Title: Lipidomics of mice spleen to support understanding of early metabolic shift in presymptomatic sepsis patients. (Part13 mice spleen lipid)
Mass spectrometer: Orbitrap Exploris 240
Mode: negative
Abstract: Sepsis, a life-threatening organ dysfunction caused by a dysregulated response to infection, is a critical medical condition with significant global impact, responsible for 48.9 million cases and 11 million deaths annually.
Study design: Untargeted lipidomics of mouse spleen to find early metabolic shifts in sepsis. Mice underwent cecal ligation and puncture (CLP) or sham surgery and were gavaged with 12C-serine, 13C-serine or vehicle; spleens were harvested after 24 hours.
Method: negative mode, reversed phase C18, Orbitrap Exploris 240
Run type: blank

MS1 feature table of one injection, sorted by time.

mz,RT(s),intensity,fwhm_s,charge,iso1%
796.598,494,4.7e5,9,-,-
927.562,494,3.8e5,9,1,48
982.088,494,1.7e5,4,-,-
972.081,494,1.6e5,9,-,-
920.202,494,1.2e5,4,-,-
865.592,495,6.1e5,10,1,58
968.086,495,5.6e5,11,1,94
921.083,495,4.8e5,9,-,-
930.112,495,4.5e5,8,1,63
946.153,495,1.8e5,5,-,-
923.017,495,1.5e5,4,-,-
902.178,495,1.4e5,7,-,-
996.553,495,1.3e5,5,-,-
524.081,495,1.3e5,5,-,-
521.083,495,7.1e5,8,1,40
879.195,495,3.0e5,6,-,-
1056.041,495,1.1e5,5,1,105
876.158,496,4.3e5,11,-,-
958.053,497,9.8e5,8,1,85
299.002,497,2.4e5,83,-,-
1000.091,497,1.3e5,7,-,-
1102.056,497,1.1e5,6,-,-
880.197,497,2.7e5,9,1,79
981.060,497,1.1e5,3,-,-
595.099,498,1.8e5,6,-,-
493.242,498,1.6e5,135,-,-
1145.094,498,1.2e5,5,1,93
875.159,499,7.3e5,13,-,-
596.101,499,1.2e5,5,1,57
1086.129,499,2.1e5,11,1,89
820.187,499,1.9e5,8,1,75
797.165,499,1.2e5,7,-,-
884.053,500,1.1e6,8,1,62
882.055,500,9.3e5,9,1,69
902.113,500,5.1e5,8,-,-
210.950,500,3.8e5,138,-,-
793.169,500,3.2e5,7,1,63
890.091,500,1.2e5,7,1,57
937.180,501,1.5e5,9,1,79
904.108,501,2.2e5,5,-,-
903.111,502,2.2e5,5,-,-
256.955,503,3.2e5,138,-,-
852.063,504,1.3e5,7,1,58
984.041,505,4.5e5,9,1,59
895.159,505,2.5e5,21,1,44
963.121,505,2.2e5,9,1,95
929.132,505,1.5e5,10,1,80
1007.148,505,1.4e5,11,1,80
992.072,505,2.9e5,11,1,89
982.043,507,4.4e5,9,1,79
952.051,507,1.8e5,9,1,89
817.157,507,1.3e5,11,1,67
942.022,508,1.3e5,13,1,76
934.125,508,1.1e5,8,1,90
944.020,509,1.6e5,13,1,67
1097.086,513,1.8e5,9,1,90
953.122,513,1.5e5,13,1,96
1107.980,514,5.1e5,17,1,77
1105.982,514,3.8e5,17,1,83
1097.952,514,2.8e5,18,1,78
1095.953,514,1.9e5,7,1,72
1042.012,514,1.5e5,10,1,79
1118.008,515,1.7e5,8,1,64
1116.011,515,1.4e5,9,1,95
960.051,524,1.8e5,11,-,-
950.165,524,1.3e5,11,1,70
968.082,525,2.3e5,9,1,84
958.054,525,1.6e5,11,-,-
1026.070,525,2.8e5,11,1,85
947.181,525,2.3e5,11,1,78
1016.039,525,1.5e5,11,1,94
1007.145,526,1.5e5,11,1,81
961.051,526,1.2e5,9,1,79
743.139,527,3.2e5,11,1,65
1018.038,527,2.2e5,10,1,76
959.054,527,1.3e5,9,-,-
852.063,527,1.1e5,14,1,61
869.165,527,1.3e5,10,1,73
709.551,531,2.2e5,9,1,45
215.868,535,4.8e5,75,-,-
209.834,535,2.2e5,74,-,-
1255.998,539,2.3e5,13,-,-
982.043,539,1.1e5,9,1,80
1014.089,539,1.1e5,10,-,-
1257.997,539,3.8e5,11,1,81
1268.026,539,1.1e5,11,1,84
1085.128,540,8.3e5,13,1,96
1247.967,540,1.7e5,12,1,99
1248.102,540,1.1e5,10,1,88
1256.999,541,2.4e5,11,-,-
1089.125,541,3.1e5,12,1,54
1013.087,541,1.2e5,10,-,-
305.936,541,1.2e5,76,-,-
995.076,541,1.1e5,8,-,-
1245.969,541,1.1e5,10,1,92
303.939,543,1.9e5,76,-,-
203.087,545,1.5e5,13,-,-
1019.101,545,1.1e5,7,-,-
1002.090,545,2.5e5,8,1,46
1199.030,545,1.8e5,13,-,-
994.101,545,1.4e5,7,1,84
977.171,546,9.7e5,9,1,84
727.107,546,5.1e5,10,1,65
1021.199,546,4.9e5,12,1,93
1012.120,546,1.2e5,8,-,-
817.157,547,1.2e6,9,1,77
943.184,547,4.0e5,10,1,88
970.203,547,3.5e5,10,1,92
945.182,547,4.5e5,11,1,70
1025.156,547,4.0e5,11,1,95
907.207,547,3.1e5,9,1,83
1035.072,547,2.3e5,9,1,78
973.202,547,1.5e5,10,-,-
218.817,548,1.2e5,72,-,-
1198.030,549,2.0e5,12,-,-
1028.067,549,1.4e5,7,-,-
1004.133,549,1.3e5,8,1,82
201.802,549,1.2e5,71,-,-
220.814,549,1.1e5,75,-,-
1196.031,549,1.4e5,13,1,92
1026.070,549,1.3e5,9,1,83
1200.029,549,1.2e5,13,-,-
953.121,550,2.4e5,9,1,90
257.819,550,1.9e5,128,-,-
221.842,551,4.6e5,132,-,-
502.138,551,1.6e5,78,1,39
255.822,551,1.9e5,75,-,-
219.892,551,1.7e5,73,-,-
231.917,551,1.6e5,74,-,-
207.837,552,6.1e5,76,-,-
229.920,552,2.7e5,75,-,-
219.845,553,6.6e5,131,-,-
263.889,553,1.5e5,78,-,-
261.892,553,2.1e5,78,-,-
221.889,555,1.5e5,75,-,-
492.109,555,1.1e5,71,-,-
205.840,555,6.0e5,75,-,-
1049.013,557,1.1e5,8,1,99
1046.015,559,1.2e5,7,1,77
1085.129,571,6.2e5,8,1,98
995.109,572,2.9e5,12,-,-
994.108,572,2.3e5,12,-,-
985.081,572,1.9e5,10,1,60
993.113,572,1.7e5,8,-,-
983.083,572,1.5e5,9,1,93
1020.095,573,1.9e5,11,1,88
958.077,573,1.3e5,15,1,83
1030.115,573,1.3e5,8,-,-
202.079,574,1.0e6,12,1,13
727.107,574,9.1e5,8,-,-
933.215,574,3.0e5,8,1,68
1022.093,574,2.3e5,10,1,55
730.106,574,2.1e5,10,1,45
969.114,574,1.9e5,11,-,-
822.154,574,1.7e5,8,1,43
461.116,574,1.6e5,10,-,-
864.163,574,1.2e5,8,-,-
890.250,574,1.2e5,8,-,-
1019.100,574,1.1e5,14,-,-
891.249,574,1.1e5,7,1,48
977.170,574,9.5e5,12,-,-
235.926,575,4.9e5,53,-,-
249.978,575,4.5e5,13,-,-
965.209,575,4.4e5,10,1,64
352.853,575,3.9e5,3,-,-
225.897,575,3.0e5,17,-,-
994.183,575,2.9e5,7,1,68
203.087,575,2.8e5,12,-,-
1035.069,575,2.8e5,12,1,64
992.071,575,2.6e5,5,-,-
1004.217,575,1.9e5,6,1,89
1004.136,575,1.7e5,6,1,68
982.042,575,1.7e5,9,-,-
988.160,575,1.5e5,7,-,-
231.932,575,1.3e5,12,-,-
975.263,575,1.3e5,8,1,59
203.074,575,1.2e5,12,-,-
1050.126,575,1.2e5,5,-,-
863.162,576,1.8e5,8,-,-
984.035,576,1.5e5,8,-,-
907.207,576,8.5e5,9,1,85
970.200,576,5.3e5,10,1,93
968.111,576,2.9e5,7,-,-
967.067,576,2.6e5,10,-,-
890.197,576,1.8e5,8,1,87
489.829,576,1.5e5,136,-,-
889.251,576,1.3e5,8,-,-
1021.200,577,9.3e5,11,1,79
943.184,577,8.7e5,9,1,82
728.108,577,6.7e5,8,1,70
921.150,577,5.3e5,8,1,76
894.154,577,3.8e5,8,1,56
875.145,577,3.5e5,8,1,79
893.153,577,3.3e5,10,-,-
1034.068,577,3.1e5,13,-,-
1081.143,577,1.9e5,9,-,-
889.196,577,1.8e5,8,-,-
983.224,577,1.2e5,7,-,-
865.162,577,1.1e5,8,1,71
978.173,578,7.2e5,13,1,97
